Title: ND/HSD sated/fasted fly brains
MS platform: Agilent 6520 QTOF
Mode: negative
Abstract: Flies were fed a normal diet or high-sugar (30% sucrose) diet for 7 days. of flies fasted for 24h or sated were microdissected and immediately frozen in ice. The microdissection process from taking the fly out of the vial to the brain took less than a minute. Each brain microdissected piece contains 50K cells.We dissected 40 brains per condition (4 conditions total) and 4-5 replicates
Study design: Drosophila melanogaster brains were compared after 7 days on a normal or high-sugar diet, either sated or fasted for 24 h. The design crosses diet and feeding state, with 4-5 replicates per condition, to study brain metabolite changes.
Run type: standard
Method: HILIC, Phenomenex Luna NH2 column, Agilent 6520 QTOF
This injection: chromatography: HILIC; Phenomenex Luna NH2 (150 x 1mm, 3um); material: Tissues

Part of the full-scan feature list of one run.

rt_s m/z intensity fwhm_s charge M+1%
1607 254.908 1.3e3 22 - -
1607 276.879 7.3e2 9 - -
1607 786.753 5.3e2 27 - -
1608 432.830 1.0e3 35 - -
1608 762.763 5.9e2 32 - -
1608 865.738 5.1e2 7 - -
1609 674.795 8.1e2 8 - -
1610 212.914 9.3e2 21 - -
1611 812.745 7.3e2 65 - -
1611 882.744 5.2e2 27 - -
1612 435.080 5.6e2 8 - -
1613 254.956 6.8e2 20 - -
1613 313.906 6.8e2 15 - -
1613 176.979 6.5e2 11 - -
1613 317.890 6.3e2 34 - -
1614 516.804 7.6e2 24 - -
1614 94.982 6.8e2 15 - -
1614 699.786 6.6e2 7 - -
1614 366.890 6.6e2 14 - -
1614 581.816 6.2e2 10 - -
1614 659.788 5.7e2 30 - -
1615 426.018 5.6e2 27 - -
1615 968.002 5.5e2 12 - -
1616 358.880 1.3e3 46 - -
1616 186.975 1.2e3 27 - -
1616 1041.040 1.2e3 18 - -
1616 459.835 6.4e2 16 - -
1617 176.931 1.2e3 29 - -
1617 597.823 8.0e2 15 - -
1617 330.851 7.5e2 7 - -
1617 235.920 6.6e2 37 - -
1617 983.994 6.5e2 14 - -
1617 198.951 6.5e2 5 - -
1617 593.778 6.4e2 41 - -
1617 373.862 5.6e2 9 - -
1618 655.793 1.2e3 71 - -
1618 864.739 7.0e2 44 1 62
1618 392.854 6.3e2 25 - -
1618 942.716 5.4e2 51 - -
1619 138.937 1.3e3 43 - -
1619 330.844 7.5e2 42 - -
1619 211.919 7.1e2 13 - -
1619 742.752 5.7e2 24 - -
1620 683.788 8.7e2 53 - -
1620 630.798 8.4e2 15 - -
1620 521.847 6.9e2 26 - -
1621 734.769 1.2e3 34 - -
1621 613.784 9.5e2 32 - -
1621 208.069 8.2e2 13 - -
1621 699.793 7.3e2 53 - -
1621 581.809 7.2e2 22 - -
1621 559.808 6.2e2 49 - -
1621 684.781 6.0e2 10 - -
1621 422.862 5.1e2 32 - -
1622 701.795 6.0e2 24 - -
1622 434.968 5.5e2 5 - -
1623 312.985 8.2e2 8 - -
1623 168.963 7.9e2 23 - -
1623 400.863 7.1e2 88 - -
1624 276.931 8.5e2 44 - -
1624 150.939 8.4e2 5 - -
1624 492.804 7.7e2 21 - -
1624 708.777 7.5e2 11 - -
1624 624.821 5.2e2 14 - -
1625 374.857 9.6e2 13 - -
1626 114.927 1.2e3 33 - -
1626 330.912 1.0e3 34 - -
1626 681.793 9.9e2 50 - -
1626 699.805 7.0e2 7 - -
1626 366.883 6.8e2 8 - -
1626 735.762 5.9e2 12 - -
1627 207.000 1.1e3 6 - -
1627 343.994 8.1e2 47 - -
1627 313.901 7.1e2 23 - -
1628 364.890 1.2e3 59 - -
1628 155.061 1.2e3 119 - -
1628 152.935 8.0e2 14 - -
1628 397.042 6.1e2 12 - -
1628 538.804 5.9e2 140 - -
1629 285.047 9.6e2 32 - -
1629 502.838 9.5e2 73 - -
1629 761.769 9.1e2 32 - -
1629 431.833 8.4e2 22 - -
1629 330.849 6.4e2 7 - -
1629 544.843 6.0e2 25 - -
1629 442.017 5.8e2 40 - -
1630 1002.920 8.6e2 18 - -
1630 654.746 8.0e2 8 - -
1630 198.954 6.6e2 10 - -
1630 373.866 5.7e2 19 - -
1630 356.995 5.4e2 25 - -
1631 254.905 1.2e3 16 - -
1631 374.851 1.1e3 22 - -
1631 337.063 8.5e2 82 - -
1631 726.790 6.5e2 36 - -
1631 812.745 5.1e2 12 - -
1632 622.822 1.1e3 79 - -
1632 233.041 1.0e3 8 - -
1632 212.915 8.9e2 28 - -
1632 491.803 8.4e2 30 - -
1632 551.813 8.2e2 20 - -
1632 581.816 7.9e2 12 - -
1632 786.758 7.4e2 9 - -
1632 613.791 6.7e2 5 - -
1632 708.771 6.6e2 11 - -
1632 193.055 5.8e2 37 - -
1632 432.267 5.4e2 22 - -
1632 614.795 5.2e2 9 - -
1633 595.790 9.2e2 22 - -
1633 253.020 9.0e2 12 - -
1633 209.933 8.0e2 16 - -
1633 672.763 6.3e2 6 1 59
1634 275.882 1.1e3 42 - -
1634 340.895 8.6e2 22 - -
1634 581.810 6.7e2 7 - -
1634 698.751 5.2e2 11 - -
1635 553.822 1.0e3 18 - -
1635 138.936 1.0e3 81 - -
1635 623.821 6.3e2 42 - -
1635 521.983 6.1e2 15 - -
1636 176.933 9.5e2 10 - -
1636 272.880 8.3e2 18 - -
1636 435.083 6.0e2 9 - -
1637 379.909 1.1e3 66 - -
1637 330.982 9.0e2 29 - -
1637 295.891 8.0e2 28 - -
1637 313.909 7.7e2 10 - -
1637 293.177 7.5e2 22 - -
1637 285.099 7.2e2 15 - -
1637 319.888 6.8e2 87 - -
1637 562.836 5.1e2 13 - -
1638 537.807 1.1e3 53 - -
1638 516.798 8.8e2 9 - -
1638 271.883 6.2e2 12 - -
1639 285.050 9.3e2 7 - -
1639 143.108 8.6e2 25 - -
1639 613.786 8.3e2 87 - -
1639 317.890 8.1e2 39 - -
1639 116.997 6.0e2 12 - -
1640 276.880 9.4e2 22 - -
1640 176.931 9.1e2 30 - -
1640 544.965 5.3e2 13 - -
1641 150.939 8.7e2 16 - -
1641 174.060 8.5e2 65 - -
1641 319.891 8.1e2 10 - -
1641 256.237 6.8e2 15 - -
1641 494.960 6.7e2 17 - -
1641 684.786 6.2e2 10 - -
1641 461.309 5.9e2 14 - -
1642 330.916 1.1e3 8 - -
1642 171.139 9.1e2 49 - -
1642 459.304 6.2e2 12 - -
1642 648.812 5.3e2 14 - -
1643 150.937 9.7e2 10 - -
1643 621.823 8.6e2 47 - -
1643 380.970 7.6e2 10 - -
1643 492.802 7.6e2 67 - -
1643 196.997 5.5e2 9 - -
1644 314.902 1.1e3 7 - -
1644 199.172 6.6e2 5 - -
1645 596.812 1.2e3 16 - -
1645 134.975 8.9e2 28 - -
1645 559.816 7.3e2 13 - -
1645 581.820 6.8e2 16 - -
1645 226.009 5.8e2 6 - -
1646 968.002 5.5e2 36 - -
1647 544.849 8.2e2 41 - -
1647 59.015 7.8e2 29 - -
1647 227.204 7.6e2 14 - -
1647 459.829 7.4e2 126 - -
1647 312.982 6.8e2 23 - -
1647 593.777 5.9e2 7 - -
1648 291.085 1.2e3 69 - -
1648 734.771 8.1e2 14 - -
1649 439.114 9.1e2 19 - -
1649 733.766 5.4e2 10 - -
1649 659.792 5.4e2 16 - -
1649 268.156 5.1e2 48 - -
1650 593.779 6.8e2 69 - -
1650 198.956 6.6e2 21 - -
1650 630.789 6.5e2 7 - -
1651 701.797 6.7e2 42 - -
1651 332.905 6.5e2 7 - -
1651 517.088 6.3e2 10 - -
1652 313.904 6.1e2 11 - -
1653 227.199 9.4e2 13 - -
1653 276.876 6.6e2 9 - -
1653 193.054 5.7e2 20 - -
1653 209.064 5.4e2 6 - -
1654 256.240 5.6e2 7 - -
1655 287.912 1.2e3 118 - -
1655 516.805 8.4e2 24 - -
1655 551.824 7.9e2 10 - -
1656 672.752 8.0e2 66 - -
1657 314.899 1.3e3 24 - -
1657 356.994 9.0e2 37 - -
1657 432.835 8.9e2 65 - -
1657 275.883 6.9e2 7 - -
1657 654.745 5.5e2 38 - -
1657 432.268 5.4e2 13 - -
